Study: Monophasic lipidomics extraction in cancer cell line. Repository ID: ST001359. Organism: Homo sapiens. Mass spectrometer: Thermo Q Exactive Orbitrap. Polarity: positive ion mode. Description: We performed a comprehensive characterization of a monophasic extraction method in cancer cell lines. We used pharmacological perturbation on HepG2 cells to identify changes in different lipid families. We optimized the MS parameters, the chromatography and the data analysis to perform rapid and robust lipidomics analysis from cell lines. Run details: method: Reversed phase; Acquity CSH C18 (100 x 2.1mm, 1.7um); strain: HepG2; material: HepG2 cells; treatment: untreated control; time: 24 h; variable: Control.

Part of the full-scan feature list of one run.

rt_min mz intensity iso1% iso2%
11.46 764.5536 5.5e5 46 -
11.46 695.7029 5.0e5 48 12
11.46 753.7446 4.8e5 53 15
11.46 739.7284 4.1e5 52 -
11.46 367.3361 4.0e5 28 -
11.46 884.5125 3.3e5 46 -
11.46 660.5700 3.1e5 46 27
11.46 586.5930 2.8e5 48 -
11.46 680.6678 2.3e5 - -
11.46 681.6904 2.2e5 60 -
11.47 852.6480 7.7e5 58 19
11.47 954.6364 6.2e5 53 16
11.47 850.6529 3.1e5 50 -
11.47 735.6708 2.8e5 47 -
11.48 834.6794 5.1e6 54 17
11.48 794.6869 1.7e6 54 13
11.48 839.6975 5.3e5 54 18
11.48 899.8030 2.9e5 61 21
11.48 1074.5953 2.3e5 62 -
11.48 674.6454 7.7e5 55 -
11.48 761.7494 2.2e5 44 -
11.48 656.6334 2.1e5 49 -
11.49 937.6756 3.5e5 63 -
11.50 652.6243 3.1e5 57 -
11.50 634.6145 2.3e5 50 -
11.51 684.6513 2.2e5 46 -
11.53 854.7011 8.6e5 53 7
11.54 692.7627 4.0e5 - -
11.54 790.7398 2.7e5 - -
11.56 910.6996 2.3e5 - -
11.57 828.6868 4.4e5 - -
11.57 852.6920 3.9e5 49 -
11.57 824.6920 3.0e5 54 12
11.58 829.7185 2.6e6 63 20
11.58 413.2669 5.6e5 - -
11.58 932.6817 2.5e5 - -
11.61 906.2616 7.0e5 84 76
11.63 594.7862 5.0e5 - -
11.63 398.8408 3.4e5 - -
11.63 656.5840 3.0e5 48 15
11.64 644.6355 2.5e6 49 12
11.64 382.8663 2.2e6 - -
11.64 792.8294 1.6e6 56 17
11.64 262.9073 1.6e6 - -
11.64 763.7664 1.1e6 50 15
11.64 705.7243 1.0e6 51 13
11.64 806.8452 8.9e5 60 17
11.64 684.6279 8.3e5 52 12
11.64 804.6852 7.9e5 52 16
11.64 810.6383 4.1e5 63 14
11.64 722.6458 3.3e5 54 21
11.64 726.6614 2.8e5 49 -
11.65 367.3365 2.7e6 30 4
11.67 632.6311 4.9e5 47 14
11.68 737.7506 4.5e6 52 14
11.68 672.6271 2.7e6 48 10
11.68 751.7657 2.1e6 52 16
11.68 694.6831 3.4e5 46 -
11.68 792.5860 2.9e5 45 39
11.68 682.5988 2.9e5 41 -
11.68 636.6305 3.3e6 45 12
11.68 618.6197 1.0e6 51 -
11.68 723.7348 9.3e5 49 -
11.68 830.6992 8.0e5 46 15
11.68 265.1437 4.1e5 - -
11.68 658.6113 3.2e5 50 -
11.70 826.7141 3.7e5 55 -
11.70 698.7799 3.4e5 - -
11.70 831.7332 3.2e5 60 18
11.71 711.7349 2.0e6 53 13
11.71 646.6123 1.4e6 45 -
11.71 725.7503 1.0e6 52 14
11.71 700.6285 6.5e5 52 16
11.71 606.6165 2.7e5 54 -
11.71 843.7343 2.5e5 59 -
11.71 631.5539 2.2e5 26 -
11.72 814.7148 1.3e6 51 16
11.72 836.6962 6.3e5 56 18
11.73 714.6440 2.6e5 51 27
11.74 630.5507 5.3e5 - -
11.74 714.7455 3.4e5 - -
11.74 834.7070 2.7e5 - -
11.74 635.5059 2.0e5 40 -
11.75 301.1414 1.9e6 18 -
11.75 676.6615 5.0e5 49 13
11.76 644.6350 1.8e6 45 12
11.76 763.7665 9.2e5 57 16
11.76 818.7394 3.0e5 - -
11.77 749.7508 1.6e6 49 -
11.77 684.6279 6.6e5 46 12
11.77 480.8441 5.9e5 - -
11.77 360.8844 4.6e5 - -
11.77 812.7243 3.6e5 - -
11.77 796.7566 2.6e5 - -
11.77 800.6909 2.5e5 56 23
11.77 578.8220 2.4e5 - -
11.77 458.8620 2.1e5 - -
11.78 668.6561 1.3e6 47 11
11.78 916.7155 2.3e5 - -
11.80 600.8034 9.8e5 - -
